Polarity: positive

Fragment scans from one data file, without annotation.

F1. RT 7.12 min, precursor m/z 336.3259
336.326 (100)

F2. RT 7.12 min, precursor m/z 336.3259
319.300 (43); 336.326 (100)

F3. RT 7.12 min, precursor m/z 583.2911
64.811 (5); 554.252 (3); 583.292 (100)

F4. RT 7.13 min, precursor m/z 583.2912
336.326 (100); 337.329 (23); 583.291 (34)

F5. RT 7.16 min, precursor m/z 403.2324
403.232 (100)

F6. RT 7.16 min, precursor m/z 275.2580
275.258 (100)

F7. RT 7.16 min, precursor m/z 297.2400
297.240 (100)

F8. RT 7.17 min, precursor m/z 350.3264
350.326 (100)

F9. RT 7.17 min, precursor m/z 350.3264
57.070 (99); 151.097 (100)

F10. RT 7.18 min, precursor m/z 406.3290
406.329 (100)

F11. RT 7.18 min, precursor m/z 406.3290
406.330 (100)

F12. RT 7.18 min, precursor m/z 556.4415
556.442 (100)

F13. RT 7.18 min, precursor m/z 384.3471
352.321 (100)

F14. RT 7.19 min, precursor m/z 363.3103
363.310 (100)

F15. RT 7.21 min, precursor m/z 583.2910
64.811 (5); 583.292 (100)

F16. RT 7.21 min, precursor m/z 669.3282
582.284 (4); 583.291 (100); 584.295 (8); 625.302 (40); 669.328 (100)

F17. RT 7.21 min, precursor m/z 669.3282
511.271 (34); 565.281 (58); 583.292 (48); 625.302 (20); 669.328 (100)

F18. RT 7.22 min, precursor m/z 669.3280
197.107 (3); 211.123 (4); 225.139 (3); 241.170 (6); 269.129 (3); 285.161 (3); 423.256 (3); 467.244 (9); 481.264 (5); 495.235 (9); 509.253 (4); 510.264 (6); 523.270 (7); 524.278 (3); 554.254 (4); 582.287 (3); 583.291 (100); 584.296 (6); 609.309 (5); 625.302 (72); 626.305 (5); 669.328 (40)

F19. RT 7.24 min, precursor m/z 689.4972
689.497 (100)

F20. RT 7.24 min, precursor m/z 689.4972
184.073 (100); 678.507 (73)

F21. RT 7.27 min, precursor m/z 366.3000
366.300 (100)

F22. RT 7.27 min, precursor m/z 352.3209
335.295 (70); 352.321 (100)

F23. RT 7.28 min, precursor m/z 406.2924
406.292 (100)

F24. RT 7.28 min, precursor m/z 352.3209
335.295 (65); 352.321 (100)

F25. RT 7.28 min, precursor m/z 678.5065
678.507 (100)

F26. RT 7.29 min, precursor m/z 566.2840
62.921 (5); 63.033 (1); 507.271 (4); 566.284 (100)

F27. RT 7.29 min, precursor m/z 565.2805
565.281 (100)

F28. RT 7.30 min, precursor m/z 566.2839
62.921 (5); 63.033 (2); 507.272 (5); 508.282 (1); 566.284 (100)

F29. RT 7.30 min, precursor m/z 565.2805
565.280 (100)

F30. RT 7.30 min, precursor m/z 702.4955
700.488 (100); 702.495 (9)

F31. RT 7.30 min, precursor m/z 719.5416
86.096 (26); 184.073 (74); 422.266 (38); 550.491 (71); 578.522 (69); 719.550 (100)

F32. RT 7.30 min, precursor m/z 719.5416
170.058 (24); 184.073 (61); 550.491 (90); 578.522 (67); 719.551 (100)

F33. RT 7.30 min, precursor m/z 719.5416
184.073 (73); 550.491 (58); 578.522 (100); 719.548 (92)

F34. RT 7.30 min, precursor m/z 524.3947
506.384 (100)

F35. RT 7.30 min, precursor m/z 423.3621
423.302 (33); 423.363 (100)

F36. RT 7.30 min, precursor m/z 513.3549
513.355 (100)

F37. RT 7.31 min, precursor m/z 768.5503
768.550 (100)

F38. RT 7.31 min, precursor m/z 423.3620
423.362 (100)

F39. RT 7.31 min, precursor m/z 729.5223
81.045 (2); 110.020 (3); 202.078 (100); 203.081 (13); 283.144 (5); 284.152 (3); 352.321 (6); 374.303 (3); 448.342 (2); 524.394 (2); 565.281 (24); 566.284 (10); 567.296 (12); 568.300 (4); 669.328 (2); 692.522 (6); 693.525 (2); 706.538 (22); 707.541 (9); 708.544 (2); 718.538 (2); 729.522 (5)

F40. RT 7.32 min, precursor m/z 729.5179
184.073 (31); 570.488 (63); 588.498 (60); 729.520 (100)

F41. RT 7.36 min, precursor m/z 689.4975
184.073 (100); 678.506 (70)

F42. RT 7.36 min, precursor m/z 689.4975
184.073 (100)

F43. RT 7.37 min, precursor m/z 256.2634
88.076 (4); 256.264 (100)

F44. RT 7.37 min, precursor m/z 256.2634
256.263 (100)

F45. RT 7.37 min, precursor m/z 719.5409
81.045 (4); 110.020 (6); 111.020 (3); 171.149 (3); 202.078 (100); 203.081 (13); 256.263 (7); 282.136 (4); 341.284 (4); 508.399 (4); 563.265 (26); 564.268 (10); 565.273 (2); 567.296 (11); 568.299 (4); 581.276 (3); 692.522 (9); 693.525 (4); 706.538 (29); 707.541 (12); 708.544 (3); 719.541 (3)

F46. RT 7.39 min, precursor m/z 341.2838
341.284 (100)

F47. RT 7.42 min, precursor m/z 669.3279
669.328 (100)

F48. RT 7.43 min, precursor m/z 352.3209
335.295 (64); 352.321 (100)

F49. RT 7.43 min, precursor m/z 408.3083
348.286 (4); 408.309 (100)

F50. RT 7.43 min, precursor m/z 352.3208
350.326 (37); 352.321 (100)

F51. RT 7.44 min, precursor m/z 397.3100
397.310 (100)

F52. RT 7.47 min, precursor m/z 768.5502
768.551 (100)

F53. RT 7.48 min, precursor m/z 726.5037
726.504 (100)

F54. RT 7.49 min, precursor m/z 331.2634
331.263 (100)

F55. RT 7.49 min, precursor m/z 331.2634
313.276 (57); 331.263 (100)

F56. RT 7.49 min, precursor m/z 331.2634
313.276 (66); 331.262 (100)

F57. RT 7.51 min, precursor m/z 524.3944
524.394 (100)

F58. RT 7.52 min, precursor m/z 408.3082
348.287 (8); 408.308 (100)

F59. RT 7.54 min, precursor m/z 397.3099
397.310 (100)

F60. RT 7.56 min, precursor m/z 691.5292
184.073 (2); 453.298 (1); 691.530 (100)

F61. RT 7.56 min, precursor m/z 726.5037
726.504 (100)

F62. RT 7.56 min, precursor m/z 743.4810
742.478 (100); 743.481 (49)

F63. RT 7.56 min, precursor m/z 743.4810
603.534 (13); 684.408 (27); 743.480 (100)
